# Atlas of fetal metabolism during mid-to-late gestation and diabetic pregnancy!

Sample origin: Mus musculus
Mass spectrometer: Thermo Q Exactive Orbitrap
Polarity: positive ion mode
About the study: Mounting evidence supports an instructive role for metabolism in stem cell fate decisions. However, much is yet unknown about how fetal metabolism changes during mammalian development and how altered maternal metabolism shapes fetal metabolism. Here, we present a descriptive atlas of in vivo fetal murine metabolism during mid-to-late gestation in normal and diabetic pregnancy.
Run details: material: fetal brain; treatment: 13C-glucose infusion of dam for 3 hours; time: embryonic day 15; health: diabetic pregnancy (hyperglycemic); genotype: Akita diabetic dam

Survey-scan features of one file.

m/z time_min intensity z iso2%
176.1407 9.82 1.8e4 - -
409.0661 9.82 1.8e4 - -
360.1485 9.82 1.5e4 - -
117.0657 9.82 1.3e4 - -
201.1116 9.82 1.2e4 - -
336.1385 9.88 1.8e5 1 -
131.1176 9.88 1.7e5 - -
516.1836 9.88 1.3e5 1 -
488.1619 9.88 1.1e5 1 -
626.2127 9.88 1.0e5 - -
424.1542 9.88 8.9e4 - -
612.1784 9.88 7.5e4 - -
812.0904 9.88 6.0e4 - -
133.1242 9.88 5.6e4 - -
305.0435 9.88 5.3e4 - -
265.0551 9.88 4.7e4 - -
834.0640 9.88 4.2e4 - -
132.1209 9.88 3.2e4 - -
269.0756 9.88 2.8e4 - -
621.9427 9.88 2.6e4 - -
175.1685 9.88 2.3e4 - -
245.0768 9.88 1.8e4 - -
129.0655 9.88 1.4e4 - -
118.1002 9.88 1.0e4 - -
287.0861 9.93 1.3e5 - -
290.0970 9.93 1.3e5 1 -
647.1419 9.93 1.2e5 1 -
350.1542 9.93 1.0e5 - -
322.1229 9.93 6.8e4 - -
446.1150 9.93 5.8e4 - -
186.9997 9.93 5.4e4 - -
349.0605 9.93 5.2e4 - -
158.0439 9.93 4.9e4 - -
547.1621 9.93 4.5e4 - -
204.0263 9.93 3.0e4 - -
394.1438 9.93 2.9e4 - -
447.0370 9.93 2.3e4 - -
76.2735 9.93 2.2e4 - -
368.0925 9.93 2.0e4 - -
206.0545 9.93 1.9e4 - -
460.1653 9.93 1.4e4 - -
174.1271 9.93 1.1e4 - -
404.0237 9.99 1.5e5 - -
192.0496 9.99 9.8e4 - -
554.1395 9.99 4.5e4 - -
340.0792 9.99 3.5e4 - -
330.0715 9.99 3.1e4 - -
190.0096 9.99 1.6e4 - -
231.1426 9.99 8.5e3 - -
366.1490 10.04 8.1e4 - -
917.2459 10.04 3.2e4 - -
184.0474 10.04 1.9e4 - -
681.0656 10.04 1.5e4 - -
395.0850 10.04 1.4e4 - -
828.7544 10.04 1.3e4 - -
147.1123 10.10 2.0e5 - -
238.0369 10.10 1.2e5 - -
152.0467 10.10 1.0e5 - -
291.0811 10.10 8.2e4 - -
74.0969 10.10 6.8e4 - -
399.1428 10.10 6.4e4 - -
484.1142 10.10 3.1e4 - -
313.0626 10.10 3.0e4 - -
342.2004 10.10 2.8e4 - -
246.1325 10.10 2.3e4 - -
439.2088 10.10 1.3e4 - -
330.2006 10.10 1.2e4 - -
206.1017 10.10 1.0e4 - -
309.1641 10.15 2.2e5 1 6
308.0806 10.15 2.1e5 - -
250.0498 10.15 1.3e5 - -
669.0761 10.15 1.1e5 1 48
651.1096 10.15 5.5e4 1 -
617.1547 10.15 5.2e4 - -
212.1378 10.15 3.9e4 - -
308.5807 10.15 3.6e4 - -
930.2210 10.15 3.5e4 2 -
235.1166 10.15 3.5e4 - -
824.2437 10.15 3.4e4 - -
70.5705 10.15 2.7e4 - -
320.1076 10.15 2.6e4 - -
754.1747 10.15 2.2e4 - -
146.1647 10.15 2.0e4 - -
153.2874 10.15 2.0e4 - -
284.0517 10.15 1.9e4 - -
315.1843 10.15 1.8e4 - -
171.0875 10.15 1.6e4 - -
104.0593 10.15 1.6e4 - -
104.1159 10.15 1.5e4 - -
224.1274 10.15 1.3e4 - -
252.0481 10.15 1.1e4 - -
280.2621 10.15 9.2e3 - -
220.1812 10.15 8.9e3 - -
212.0631 10.20 1.6e5 - -
277.1017 10.20 1.1e5 - -
613.1767 10.20 8.6e4 - -
746.0947 10.20 7.1e4 1 -
590.0866 10.20 7.0e4 - -
382.1987 10.20 5.6e4 - -
355.0172 10.20 5.4e4 - -
537.0964 10.20 5.1e4 2 -
657.1216 10.20 4.4e4 - -
372.0437 10.20 3.0e4 - -
556.1357 10.20 2.1e4 - -
203.1171 10.20 1.8e4 - -
156.0557 10.20 1.1e4 - -
133.0601 10.20 1.0e4 - -
274.1751 10.20 9.8e3 - -
200.1275 10.20 8.9e3 - -
104.0784 10.26 6.1e4 - -
188.1149 10.26 5.1e4 - -
612.1245 10.26 4.9e4 - -
375.2218 10.26 4.2e4 - -
203.1825 10.26 3.3e4 - -
380.0737 10.26 2.0e4 - -
171.1369 10.26 1.9e4 - -
203.0727 10.26 1.2e4 - -
749.0759 10.26 1.2e4 - -
317.1526 10.26 1.0e4 - -
273.1466 10.31 8.8e4 - -
301.1509 10.31 7.3e4 - -
733.1047 10.31 6.5e4 1 21
204.1467 10.31 3.2e4 - -
206.1513 10.31 2.9e4 - -
474.1730 10.31 2.6e4 - -
300.1905 10.31 1.6e4 - -
306.0918 10.31 1.0e4 - -
104.0946 10.37 1.5e5 1 -
711.1231 10.37 1.5e5 1 17
104.0787 10.37 1.2e5 - -
104.1099 10.37 1.1e5 - -
104.1029 10.37 7.5e4 - -
249.0705 10.37 6.8e4 - -
245.0757 10.37 5.5e4 - -
104.1207 10.37 5.0e4 - -
104.0811 10.37 4.4e4 - -
104.0923 10.37 3.5e4 - -
104.1018 10.37 3.0e4 - -
285.0680 10.37 2.8e4 - -
104.1127 10.37 2.2e4 - -
104.1137 10.37 1.9e4 - -
388.1075 10.37 1.0e4 - -
248.0752 10.42 9.3e4 - -
142.9380 10.42 8.6e4 - -
137.9827 10.42 4.1e4 - -
397.1004 10.42 2.3e4 - -
148.0962 10.42 2.0e4 - -
198.9425 10.42 1.9e4 - -
244.0223 10.42 1.8e4 - -
176.9608 10.42 1.8e4 - -
271.0522 10.42 1.6e4 - -
260.0001 10.42 1.4e4 - -
183.9645 10.42 1.4e4 - -
224.9777 10.42 1.2e4 - -
104.1355 10.48 1.0e5 - -
104.1034 10.48 8.6e4 - -
104.0797 10.48 7.9e4 - -
104.0977 10.48 3.3e4 - -
164.9198 10.48 2.2e4 - -
340.0262 10.48 9.0e3 - -
193.9875 10.48 8.9e3 - -
290.0709 10.48 8.6e3 - -
332.0522 10.48 7.8e3 - -
104.0957 10.54 1.4e5 - -
621.9399 10.54 2.5e4 - -
212.1348 10.54 2.2e4 - -
529.9840 10.54 1.4e4 - -
116.1069 10.54 1.3e4 - -
338.0286 10.54 1.2e4 - -
384.2190 10.54 9.7e3 - -
294.0570 10.54 8.5e3 - -
506.9416 10.60 7.4e4 1 18
528.9389 10.60 2.8e4 - -
117.1021 10.60 2.7e4 - -
626.9009 10.60 1.6e4 - -
775.2082 10.60 1.4e4 - -
528.9225 10.60 1.3e4 - -
484.9734 10.65 2.3e5 1 7
547.9692 10.65 1.8e5 1 15
506.9559 10.65 1.3e5 1 -
523.9694 10.65 1.1e5 1 11
265.1106 10.65 4.2e4 - -
564.9958 10.65 4.1e4 1 -
524.9532 10.65 3.0e4 - -
563.9467 10.65 3.0e4 - -
466.0114 10.65 2.9e4 - -
569.9512 10.65 2.4e4 - -
541.9801 10.65 2.0e4 - -
604.9174 10.65 1.7e4 - -
506.0134 10.65 1.4e4 - -
990.9111 10.65 1.4e4 - -
561.9668 10.65 1.3e4 - -
264.0527 10.65 1.2e4 - -
238.0912 10.65 9.1e3 - -
522.9292 10.65 8.9e3 - -
173.1278 10.65 7.8e3 - -
397.1634 10.65 7.6e3 - -
211.0636 10.71 1.9e5 - -
212.0677 10.71 1.8e5 - -
213.0701 10.71 7.5e4 - -
193.0335 10.71 4.0e4 - -
214.0736 10.71 3.5e4 - -
296.0963 10.71 3.2e4 - -
224.0754 10.71 2.4e4 - -
205.1289 10.71 2.1e4 - -
147.0283 10.71 2.1e4 - -
258.0358 10.71 1.9e4 - -
300.0651 10.71 1.9e4 - -
194.0369 10.71 1.7e4 - -
298.1030 10.71 1.7e4 - -
698.9681 10.71 1.6e4 - -
313.0328 10.71 1.0e4 - -
363.1379 10.71 9.7e3 - -
275.0426 10.71 7.0e3 - -
218.0253 10.77 1.3e5 - -
230.9892 10.77 1.1e5 - -
297.0554 10.77 1.0e5 - -
264.0703 10.77 5.9e4 - -
219.0289 10.77 5.8e4 1 -
232.9960 10.77 4.9e4 - -
298.0587 10.77 4.9e4 - -
212.0094 10.77 4.7e4 - -
299.0619 10.77 4.3e4 - -
236.9973 10.77 3.8e4 - -
368.0394 10.77 3.7e4 1 -
256.0290 10.77 3.6e4 - -
606.0814 10.77 3.4e4 1 -
297.0996 10.77 2.0e4 - -
233.9991 10.77 2.0e4 - -
407.0413 10.77 2.0e4 - -
274.0393 10.77 1.9e4 - -
409.0481 10.77 1.8e4 - -
278.0108 10.77 1.7e4 - -
609.0913 10.77 1.7e4 1 -
238.0006 10.77 1.6e4 - -
608.0880 10.77 1.4e4 - -
299.0529 10.77 1.3e4 - -
235.0027 10.77 9.9e3 - -
256.0416 10.77 9.9e3 - -
212.0449 10.77 9.4e3 - -
175.0231 10.77 9.4e3 - -
226.0820 10.77 9.2e3 - -
104.0738 10.77 7.9e3 - -
200.1830 10.77 6.5e3 - -
231.9924 10.82 4.7e4 - -
286.0521 10.82 2.5e4 - -
257.0325 10.82 2.0e4 - -
239.0037 10.82 1.6e4 - -
385.0660 10.82 1.5e4 - -
243.0253 10.82 1.1e4 - -
232.1171 10.82 7.3e3 - -
140.0208 10.82 6.4e3 - -
406.1438 10.88 5.7e4 - -
112.0505 10.88 9.7e3 - -
341.0017 10.94 1.1e5 1 25
344.0117 10.94 3.4e4 1 -
347.0218 10.94 3.2e4 - -
250.0369 10.94 3.1e4 1 -
189.1863 10.94 2.5e4 - -
270.1799 10.94 1.1e4 - -
189.1663 10.94 1.1e4 - -
324.9980 10.94 1.0e4 - -
177.0540 10.94 9.2e3 - -
317.1526 10.94 8.1e3 - -
361.0382 10.94 8.0e3 - -
171.1199 10.94 7.9e3 - -
274.2727 10.94 6.6e3 - -
505.9567 10.99 5.9e4 - -
362.9835 10.99 3.9e4 1 28
322.9911 10.99 3.3e4 1 -
546.9847 10.99 3.2e4 1 -
522.9857 10.99 2.9e4 - -
340.0615 10.99 2.6e4 - -
505.9727 10.99 2.4e4 - -
527.9381 10.99 2.3e4 - -
190.1563 10.99 2.1e4 - -
527.0316 10.99 1.4e4 - -
365.9934 10.99 1.3e4 - -
384.9656 10.99 1.3e4 - -
369.0038 10.99 9.9e3 - -
164.0912 10.99 9.7e3 - -
218.1378 10.99 9.4e3 - -
306.0917 11.05 2.2e5 1 -
306.0740 11.05 1.4e5 - -
328.0735 11.05 9.9e4 - -
298.1859 11.05 6.0e4 1 -
212.0148 11.05 5.1e4 - -
372.0335 11.05 5.0e4 - -
103.0867 11.05 3.0e4 - -
189.1520 11.05 2.7e4 - -
189.1893 11.05 2.5e4 - -
243.1364 11.05 2.1e4 - -
189.2289 11.05 2.1e4 - -
539.1605 11.05 2.0e4 - -
263.0860 11.05 1.8e4 - -
189.1229 11.05 1.4e4 - -
326.0012 11.05 9.7e3 - -
308.0711 11.05 9.7e3 - -
134.1172 11.05 8.8e3 - -
551.9516 11.05 6.6e3 - -
142.1222 11.05 6.3e3 - -
240.9241 11.05 6.2e3 - -
175.1435 11.10 2.9e4 - -
328.0568 11.10 1.7e4 - -
402.2246 11.10 1.4e4 - -
387.1379 11.10 1.2e4 - -
213.1197 11.10 1.2e4 - -
621.0653 11.10 1.0e4 - -
157.0854 11.10 7.7e3 - -
213.0638 11.10 7.1e3 - -
146.1170 11.10 6.8e3 - -
112.0869 11.16 6.8e4 - -
212.1145 11.16 2.9e4 - -
464.0789 11.16 2.0e4 - -
70.0656 11.16 1.1e4 - -
332.0522 11.16 9.5e3 - -
201.1227 11.16 5.3e3 - -
424.1000 11.22 6.0e4 1 -
344.1832 11.22 4.0e4 - -
155.0785 11.22 3.9e4 - -
136.1068 11.22 3.4e4 - -
137.1100 11.22 1.5e4 - -
446.0821 11.22 1.3e4 - -
177.0604 11.22 1.3e4 - -
113.0709 11.22 6.2e3 - -
203.0059 11.28 2.8e4 - -
163.1071 11.28 2.4e4 - -
133.1128 11.28 2.4e4 - -
133.1377 11.28 2.0e4 - -
133.1018 11.28 1.9e4 - -
119.0806 11.28 7.8e3 - -
260.0095 11.28 7.6e3 - -
214.6459 11.33 1.1e4 - -
158.9215 11.33 9.7e3 - -
142.9476 11.40 7.3e4 - -
100.1122 11.45 1.8e5 1 -
369.2478 11.45 1.7e5 1 -
220.9242 11.45 2.0e4 - -
218.9833 11.45 1.7e4 - -
201.9721 11.45 1.4e4 - -
185.1278 11.51 4.0e4 - -
358.0281 11.51 3.6e4 - -
232.1643 11.51 7.7e3 - -
227.1380 11.51 5.1e3 - -
357.2478 11.57 1.9e5 1 -
598.0653 11.57 1.4e5 1 19
603.0216 11.57 3.9e4 1 -
405.0075 11.57 3.3e4 - -
601.0752 11.57 2.5e4 1 -
604.0856 11.57 2.3e4 - -
499.0778 11.57 1.6e4 - -
257.1518 11.57 1.5e4 - -
422.0340 11.57 1.4e4 - -
625.0035 11.57 1.3e4 - -
174.1594 11.57 7.8e3 - -
183.1011 11.57 7.6e3 - -
300.2003 11.57 6.3e3 - -
311.1982 11.57 6.0e3 - -
262.9058 11.57 5.8e3 - -
284.2935 11.57 5.3e3 - -
179.1279 11.62 4.1e4 2 -
161.1046 11.62 3.5e4 - -
161.0728 11.62 2.7e4 - -
161.1810 11.62 2.4e4 - -
710.3612 11.62 1.0e4 - -
173.1279 11.62 9.2e3 - -
245.1485 11.62 6.8e3 - -
561.9428 11.62 6.6e3 - -
153.0904 11.62 6.3e3 - -
523.9957 11.69 1.4e5 1 6
372.2145 11.69 1.3e5 1 -
563.9748 11.69 3.5e4 1 -
144.1014 11.69 3.0e4 - -
545.9782 11.69 2.7e4 - -
562.9915 11.69 2.3e4 - -
212.0767 11.69 1.5e4 - -
161.1559 11.69 7.5e3 - -
643.9406 11.69 7.4e3 - -
183.1097 11.75 6.7e4 - -
164.1275 11.75 5.4e4 - -
162.1249 11.75 3.1e4 - -
205.0918 11.75 2.8e4 - -
243.1567 11.75 2.8e4 - -
586.9914 11.75 2.1e4 - -
581.0019 11.75 1.4e4 - -
585.9570 11.75 1.3e4 - -
545.9614 11.75 1.0e4 - -
223.0894 11.75 1.0e4 - -
281.0860 11.75 8.3e3 - -
198.1229 11.75 8.3e3 - -
205.1176 11.75 8.3e3 - -
218.1491 11.75 7.6e3 - -
188.9571 11.75 5.7e3 - -
161.1338 11.80 1.6e4 - -
188.1386 11.80 1.5e4 - -
291.0673 11.80 1.1e4 - -
161.1002 11.80 9.9e3 - -
254.1602 11.80 9.9e3 - -
183.9741 11.80 4.9e3 - -
212.1745 11.86 5.7e4 - -
